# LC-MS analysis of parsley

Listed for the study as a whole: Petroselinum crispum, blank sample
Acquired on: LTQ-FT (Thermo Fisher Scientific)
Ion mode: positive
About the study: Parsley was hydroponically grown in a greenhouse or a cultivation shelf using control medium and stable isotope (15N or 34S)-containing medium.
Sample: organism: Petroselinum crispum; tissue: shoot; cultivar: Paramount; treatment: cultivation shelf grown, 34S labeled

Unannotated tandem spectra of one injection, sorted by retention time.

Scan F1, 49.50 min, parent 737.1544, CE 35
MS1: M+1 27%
MZ <- c(271.1105, 433.2111, 475.0963, 489.1885, 519.1878, 605.2518, 651.1746)
int <- c(100, 4, 3, 5, 48, 5, 10)

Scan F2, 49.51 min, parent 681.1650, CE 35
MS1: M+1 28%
MZ <- c(257.9930, 286.0741, 301.1322, 433.1838, 463.1343, 505.2740, 549.1787, 595.0766, 648.2948)
int <- c(3, 9, 100, 2, 4, 2, 45, 4, 4)

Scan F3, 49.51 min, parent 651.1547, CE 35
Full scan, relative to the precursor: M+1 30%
MZ <- c(271.0937, 433.0896, 475.2581, 519.1817, 565.0968)
int <- c(100, 5, 2, 63, 5)

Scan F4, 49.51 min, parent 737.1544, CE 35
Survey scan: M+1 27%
MZ <- c(271.1112, 272.1885, 433.0969, 475.1991, 489.2784, 519.1597, 520.1900, 605.1683, 651.1216, 719.1881)
int <- c(100, 8, 4, 3, 5, 47, 7, 7, 10, 2)

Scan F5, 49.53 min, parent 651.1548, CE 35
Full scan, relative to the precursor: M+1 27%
MZ <- c(271.0883, 403.1343, 433.2037, 475.2078, 519.2213, 565.2280)
int <- c(100, 2, 5, 4, 61, 5)

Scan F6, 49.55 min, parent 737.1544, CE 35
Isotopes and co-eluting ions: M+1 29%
MZ <- c(271.0593, 433.1895, 475.1826, 489.2706, 519.1371, 605.2368, 651.1757, 719.2159)
int <- c(100, 4, 2, 4, 44, 17, 7, 2)

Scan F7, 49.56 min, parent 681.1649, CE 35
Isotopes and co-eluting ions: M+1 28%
MZ <- c(258.1231, 286.1082, 301.0971, 463.1882, 505.1406, 549.1629, 595.2280, 648.3812)
int <- c(3, 10, 100, 5, 2, 51, 6, 5)

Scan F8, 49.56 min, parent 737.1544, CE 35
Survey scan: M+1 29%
MZ <- c(271.0605, 272.1489, 433.0896, 475.2393, 489.3121, 519.1631, 520.2679, 605.1389, 606.1676, 651.1630, 652.2537, 719.1851)
int <- c(100, 13, 3, 2, 4, 41, 9, 20, 6, 8, 2, 2)

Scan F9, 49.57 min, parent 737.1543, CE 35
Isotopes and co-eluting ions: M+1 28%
MZ <- c(271.0915, 433.0928, 489.1774, 519.1849, 605.2031, 651.2217, 719.2851)
int <- c(100, 4, 3, 37, 27, 9, 2)

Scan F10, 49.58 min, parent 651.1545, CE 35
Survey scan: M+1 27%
MZ <- c(271.0627, 403.1700, 433.1885, 475.2307, 519.2036, 565.1498)
int <- c(100, 2, 7, 4, 64, 5)

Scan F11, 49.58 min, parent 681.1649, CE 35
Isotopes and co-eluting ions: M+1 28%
MZ <- c(258.1182, 286.1655, 301.1379, 433.2175, 463.1194, 505.2095, 549.1446, 595.1193, 648.3132)
int <- c(3, 10, 100, 2, 4, 3, 49, 5, 5)

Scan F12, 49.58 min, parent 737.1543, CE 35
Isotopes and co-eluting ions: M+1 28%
MZ <- c(271.1033, 272.1159, 433.1064, 489.1422, 519.1730, 520.2149, 605.1890, 606.1706, 651.1718, 652.2060, 719.1848)
int <- c(100, 12, 3, 3, 36, 8, 27, 6, 8, 2, 2)

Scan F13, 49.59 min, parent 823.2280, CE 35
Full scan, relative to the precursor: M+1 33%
MZ <- c(271.0682, 433.1472, 475.1812, 519.1484, 575.2781, 805.1700)
int <- c(69, 9, 3, 100, 8, 3)

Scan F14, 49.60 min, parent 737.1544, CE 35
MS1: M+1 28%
MZ <- c(271.0847, 433.2021, 489.2308, 519.1371, 605.2529, 651.2034)
int <- c(100, 4, 2, 34, 39, 8)

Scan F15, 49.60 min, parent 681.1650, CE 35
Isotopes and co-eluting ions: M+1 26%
MZ <- c(258.1365, 286.1412, 301.1231, 463.1224, 505.2476, 549.1349, 595.1653, 648.3692)
int <- c(2, 11, 100, 4, 3, 48, 6, 5)

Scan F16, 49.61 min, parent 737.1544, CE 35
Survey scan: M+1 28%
MZ <- c(271.0923, 272.0941, 433.0905, 475.1717, 489.1956, 519.1575, 520.1811, 605.1843, 606.1880, 651.1462)
int <- c(100, 9, 3, 2, 3, 34, 7, 39, 5, 8)

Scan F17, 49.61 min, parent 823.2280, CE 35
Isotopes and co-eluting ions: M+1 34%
MZ <- c(271.0544, 313.1966, 433.1342, 519.1500, 575.3248, 805.3868)
int <- c(66, 2, 7, 100, 7, 2)

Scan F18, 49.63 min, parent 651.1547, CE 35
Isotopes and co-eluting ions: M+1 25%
MZ <- c(271.0911, 433.0986, 475.2343, 501.2780, 519.2112, 565.1406)
int <- c(100, 6, 4, 2, 61, 6)

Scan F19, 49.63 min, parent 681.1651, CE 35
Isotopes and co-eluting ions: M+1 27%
MZ <- c(258.0517, 286.0946, 301.0872, 463.2179, 505.1418, 549.1265, 595.0497, 648.3451)
int <- c(3, 9, 100, 5, 3, 52, 6, 5)

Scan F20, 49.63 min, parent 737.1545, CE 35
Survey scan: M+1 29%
MZ <- c(271.1276, 272.1324, 433.1448, 489.1981, 519.1658, 520.2096, 605.2120, 606.2162, 651.1830)
int <- c(100, 11, 3, 3, 32, 7, 45, 9, 8)

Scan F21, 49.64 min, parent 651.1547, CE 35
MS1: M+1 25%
MZ <- c(271.0901, 272.0687, 403.1707, 433.0648, 475.1566, 519.1611, 520.2283, 565.1583)
int <- c(100, 13, 2, 6, 3, 63, 13, 6)

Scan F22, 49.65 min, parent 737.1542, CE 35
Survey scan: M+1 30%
MZ <- c(271.1075, 433.2159, 519.1834, 561.3177, 605.2510, 651.2148)
int <- c(100, 4, 34, 2, 48, 6)

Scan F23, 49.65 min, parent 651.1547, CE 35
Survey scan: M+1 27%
MZ <- c(271.0905, 433.0767, 475.2032, 519.1977, 565.1656)
int <- c(100, 5, 3, 61, 6)

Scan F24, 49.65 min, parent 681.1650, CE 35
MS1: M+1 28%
MZ <- c(258.0938, 286.1517, 301.1397, 433.2658, 463.2097, 505.1633, 549.2183, 595.1212, 648.3509)
int <- c(2, 10, 100, 2, 5, 3, 52, 7, 5)

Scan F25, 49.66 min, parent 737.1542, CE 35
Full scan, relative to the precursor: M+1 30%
MZ <- c(271.0926, 272.1346, 433.1270, 489.1877, 519.1895, 520.3007, 605.1911, 606.1423, 651.0980, 652.1199)
int <- c(100, 13, 3, 2, 28, 7, 50, 13, 8, 2)

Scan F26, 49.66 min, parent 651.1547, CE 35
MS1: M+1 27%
MZ <- c(271.1017, 272.0851, 433.1187, 475.2354, 519.1680, 520.2390, 565.1432)
int <- c(100, 11, 5, 4, 59, 13, 6)

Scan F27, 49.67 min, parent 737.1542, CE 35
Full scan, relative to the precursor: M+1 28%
MZ <- c(271.0773, 433.1318, 519.1624, 561.1735, 605.1744, 651.1620)
int <- c(100, 3, 27, 2, 56, 7)

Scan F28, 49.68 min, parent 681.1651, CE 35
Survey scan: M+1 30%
MZ <- c(258.1306, 286.1450, 301.0933, 433.2659, 463.1620, 505.1342, 549.1476, 595.1485, 648.3280)
int <- c(3, 10, 100, 2, 5, 2, 45, 5, 5)

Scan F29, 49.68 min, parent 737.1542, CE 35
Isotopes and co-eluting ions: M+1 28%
MZ <- c(271.0901, 272.1169, 433.1965, 519.1691, 520.1519, 605.1724, 606.1724, 651.1408, 652.1450)
int <- c(100, 16, 2, 26, 8, 54, 18, 6, 2)

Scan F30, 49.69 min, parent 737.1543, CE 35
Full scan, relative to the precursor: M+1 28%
MZ <- c(271.0938, 433.1303, 519.1912, 561.2250, 605.1744, 651.1219, 693.2144)
int <- c(100, 2, 25, 3, 65, 6, 2)

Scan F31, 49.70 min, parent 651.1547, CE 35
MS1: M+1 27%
MZ <- c(271.0755, 433.2183, 475.1389, 519.1893, 565.1292)
int <- c(100, 5, 3, 63, 6)

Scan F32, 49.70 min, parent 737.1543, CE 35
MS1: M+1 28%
MZ <- c(271.0947, 272.0992, 433.2078, 519.1724, 520.1630, 561.1503, 605.2014, 606.1943, 651.1776, 652.2463)
int <- c(100, 15, 3, 26, 7, 2, 65, 19, 7, 2)

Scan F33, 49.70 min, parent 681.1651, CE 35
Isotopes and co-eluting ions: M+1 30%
MZ <- c(258.1594, 286.0886, 301.1453, 433.2529, 463.2079, 505.1083, 549.2468, 595.1978, 648.3459)
int <- c(2, 9, 100, 2, 5, 2, 50, 5, 4)

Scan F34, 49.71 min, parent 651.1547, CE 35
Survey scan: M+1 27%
MZ <- c(271.0877, 272.1604, 403.1854, 433.0871, 475.1215, 519.1227, 520.2287, 565.1262)
int <- c(100, 15, 2, 5, 3, 60, 15, 5)

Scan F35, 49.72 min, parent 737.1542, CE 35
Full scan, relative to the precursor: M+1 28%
MZ <- c(271.1000, 433.1983, 489.1263, 519.1401, 605.1902, 651.1405, 719.0495)
int <- c(100, 2, 2, 23, 77, 7, 2)

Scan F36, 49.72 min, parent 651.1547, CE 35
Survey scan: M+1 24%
MZ <- c(271.0809, 433.1557, 475.2693, 519.1395, 565.2311)
int <- c(100, 5, 4, 62, 5)

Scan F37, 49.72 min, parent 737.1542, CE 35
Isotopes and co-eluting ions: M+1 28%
MZ <- c(271.0960, 272.1201, 403.1636, 433.1266, 519.1593, 520.2047, 561.1439, 605.1906, 606.2493, 651.1476, 652.1539)
int <- c(100, 16, 2, 2, 22, 6, 2, 70, 23, 7, 3)

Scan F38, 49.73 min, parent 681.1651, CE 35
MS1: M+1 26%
MZ <- c(258.0437, 286.0879, 301.0839, 433.2059, 463.1579, 505.1410, 549.2319, 595.2880, 648.2994)
int <- c(2, 10, 100, 2, 5, 3, 48, 5, 5)

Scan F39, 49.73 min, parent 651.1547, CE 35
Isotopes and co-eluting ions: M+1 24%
MZ <- c(271.0889, 272.0377, 433.1306, 475.1652, 519.1557, 520.2138, 565.1303)
int <- c(100, 15, 5, 4, 64, 14, 6)

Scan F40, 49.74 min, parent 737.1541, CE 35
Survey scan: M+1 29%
MZ <- c(271.0837, 403.2144, 433.2120, 519.2153, 561.2226, 587.2375, 605.2315, 651.2267)
int <- c(100, 2, 2, 23, 2, 2, 90, 6)

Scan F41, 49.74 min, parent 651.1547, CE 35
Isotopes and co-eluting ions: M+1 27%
MZ <- c(271.0682, 403.1981, 433.2095, 475.1440, 519.1355, 565.1951)
int <- c(100, 2, 5, 4, 60, 6)

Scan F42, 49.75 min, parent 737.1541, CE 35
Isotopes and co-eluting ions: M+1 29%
MZ <- c(271.1069, 272.0957, 403.2281, 519.1589, 520.1755, 561.1225, 605.1987, 606.2414, 651.1234)
int <- c(100, 11, 2, 22, 4, 3, 80, 15, 6)

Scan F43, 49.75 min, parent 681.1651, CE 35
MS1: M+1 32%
MZ <- c(258.0737, 286.1713, 301.1432, 433.3016, 463.2184, 505.2733, 549.2158, 595.1806, 648.4396)
int <- c(3, 10, 100, 2, 4, 3, 49, 5, 4)

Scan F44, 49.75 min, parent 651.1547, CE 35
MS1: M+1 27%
MZ <- c(271.1222, 272.0785, 433.1041, 475.1057, 519.1974, 520.1895, 565.1039)
int <- c(100, 13, 4, 4, 65, 12, 6)

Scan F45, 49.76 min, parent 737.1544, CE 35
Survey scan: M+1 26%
MZ <- c(271.0992, 403.2054, 433.1921, 519.2499, 561.1964, 587.2193, 605.1763, 651.2231)
int <- c(100, 3, 2, 24, 3, 2, 89, 5)

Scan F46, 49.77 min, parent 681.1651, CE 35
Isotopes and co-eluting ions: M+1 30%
MZ <- c(258.0952, 286.1630, 301.1327, 433.2769, 463.2509, 505.2199, 549.2160, 595.2042, 648.4182)
int <- c(2, 10, 100, 2, 5, 3, 53, 6, 3)

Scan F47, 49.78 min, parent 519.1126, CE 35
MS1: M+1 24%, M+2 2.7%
MZ <- c(271.0804, 433.1456, 475.1990, 501.1325)
int <- c(100, 22, 4, 3)

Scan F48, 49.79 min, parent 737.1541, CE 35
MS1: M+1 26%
MZ <- c(271.0621, 403.1875, 519.2363, 561.2313, 605.1799, 651.2157)
int <- c(100, 3, 21, 3, 98, 5)

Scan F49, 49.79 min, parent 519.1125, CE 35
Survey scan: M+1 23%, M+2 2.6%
MZ <- c(271.0757, 433.1343, 475.1779, 501.1971)
int <- c(100, 22, 4, 3)

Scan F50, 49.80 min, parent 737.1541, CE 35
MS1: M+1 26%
MZ <- c(271.0897, 272.1203, 403.1924, 519.1600, 520.3108, 561.2112, 605.2051, 606.1894, 651.1197)
int <- c(99, 8, 3, 19, 3, 3, 100, 14, 6)

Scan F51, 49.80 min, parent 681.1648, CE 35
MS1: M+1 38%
MZ <- c(258.1588, 286.0762, 301.1212, 463.1328, 505.2654, 549.2172, 595.1263, 648.3599)
int <- c(2, 10, 100, 4, 4, 48, 5, 3)

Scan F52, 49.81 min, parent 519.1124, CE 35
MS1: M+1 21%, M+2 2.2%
MZ <- c(271.0765, 433.1127, 475.1118)
int <- c(100, 25, 4)

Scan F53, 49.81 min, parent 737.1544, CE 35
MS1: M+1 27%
MZ <- c(271.0659, 403.2049, 519.1105, 561.1876, 605.1697, 651.3134)
int <- c(98, 2, 19, 3, 100, 4)

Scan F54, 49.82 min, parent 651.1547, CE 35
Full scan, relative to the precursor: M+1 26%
MZ <- c(271.0717, 433.1820, 475.2804, 519.1133, 565.1785)
int <- c(100, 5, 3, 59, 4)

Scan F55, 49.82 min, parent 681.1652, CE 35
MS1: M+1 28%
MZ <- c(258.1065, 286.0757, 301.0973, 433.1987, 463.1885, 505.1407, 549.1423, 595.1642, 648.4111)
int <- c(2, 9, 100, 2, 5, 3, 47, 6, 2)

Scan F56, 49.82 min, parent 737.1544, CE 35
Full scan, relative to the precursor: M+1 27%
MZ <- c(271.1014, 272.0812, 403.2008, 519.1418, 520.1034, 561.1800, 605.1985, 606.1515, 651.1191)
int <- c(88, 6, 2, 16, 2, 4, 100, 11, 5)

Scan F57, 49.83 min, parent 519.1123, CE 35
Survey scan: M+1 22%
MZ <- c(271.0675, 433.0953, 475.2534, 501.1512)
int <- c(100, 24, 4, 3)

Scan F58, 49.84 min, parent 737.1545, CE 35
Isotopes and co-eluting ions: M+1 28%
MZ <- c(271.0644, 519.1083, 561.1088, 605.1819, 651.1417)
int <- c(90, 16, 4, 100, 6)

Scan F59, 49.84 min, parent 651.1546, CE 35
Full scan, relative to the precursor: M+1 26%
MZ <- c(271.0699, 433.1448, 475.1727, 519.1446, 565.2045)
int <- c(100, 5, 3, 58, 5)

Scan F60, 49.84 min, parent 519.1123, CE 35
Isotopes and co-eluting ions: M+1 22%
MZ <- c(271.0967, 272.0901, 433.1386, 434.1323, 475.1829, 501.1680)
int <- c(100, 32, 22, 10, 4, 3)

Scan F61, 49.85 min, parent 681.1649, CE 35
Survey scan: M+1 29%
MZ <- c(258.1741, 286.1846, 301.0919, 463.1942, 505.1616, 549.1730, 595.1550, 648.3050)
int <- c(3, 10, 100, 6, 4, 50, 5, 3)

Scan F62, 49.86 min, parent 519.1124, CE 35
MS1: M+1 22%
MZ <- c(271.1035, 433.1664, 475.2172, 501.1047)
int <- c(100, 24, 4, 2)

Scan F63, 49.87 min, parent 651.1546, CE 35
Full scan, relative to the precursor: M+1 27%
MZ <- c(271.0718, 433.1974, 475.2272, 519.1366, 565.0878)
int <- c(100, 5, 3, 60, 5)
